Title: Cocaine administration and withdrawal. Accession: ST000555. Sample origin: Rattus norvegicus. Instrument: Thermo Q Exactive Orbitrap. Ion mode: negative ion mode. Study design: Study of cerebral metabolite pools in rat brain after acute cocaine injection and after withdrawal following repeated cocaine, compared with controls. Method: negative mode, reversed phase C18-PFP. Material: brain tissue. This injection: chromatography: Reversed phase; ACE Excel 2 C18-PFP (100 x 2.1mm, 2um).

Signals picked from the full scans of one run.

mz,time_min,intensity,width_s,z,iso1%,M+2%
147.0,0.59,1.9e6,2,1,5,-
133.0,0.59,3.1e5,3,1,6,-
259.1,0.59,1.5e5,3,-,-,-
357.0,0.59,1.4e5,2,-,-,-
115.0,0.59,9.8e4,2,1,6,-
454.7,0.59,9.5e4,2,-,-,-
464.6,0.59,7.9e4,2,-,-,-
87.0,0.59,7.7e4,3,-,-,-
440.7,0.59,6.5e4,2,-,-,-
96.9,0.60,1.0e6,2,1,0,2
292.9,0.60,7.0e5,2,-,-,-
171.0,0.60,6.1e5,3,1,5,-
269.0,0.60,5.8e5,2,1,4,-
366.8,0.60,4.8e5,2,1,4,-
129.0,0.60,3.0e5,2,1,9,16
390.7,0.60,2.1e5,2,-,-,-
117.0,0.60,1.2e5,2,-,-,-
343.0,0.60,1.2e5,2,-,-,-
495.6,0.60,8.3e4,3,1,21,-
103.0,0.60,8.0e4,2,-,-,-
101.0,0.60,7.0e4,2,-,-,-
177.0,0.60,5.9e4,2,-,-,-
397.9,0.60,2.0e5,2,-,-,-
300.1,0.60,2.0e5,2,1,10,-
531.6,0.60,9.2e4,2,-,-,-
145.0,0.60,9.0e4,2,-,-,-
174.1,0.60,8.7e4,2,1,19,-
188.1,0.60,7.6e4,2,-,-,-
471.9,0.60,5.4e4,2,-,-,-
161.1,0.60,4.5e4,2,-,-,-
528.7,0.60,4.2e4,3,-,-,-
430.9,0.61,1.2e5,2,-,-,-
387.0,0.61,5.1e4,2,1,23,-
504.8,0.61,4.7e4,2,-,-,-
336.0,0.61,4.3e4,2,-,-,-
355.9,0.61,4.2e4,1,-,-,-
333.1,0.62,2.4e6,2,1,9,3
146.0,0.62,2.2e6,2,-,-,-
244.0,0.62,4.2e5,2,-,-,-
258.0,0.62,2.6e5,2,-,-,-
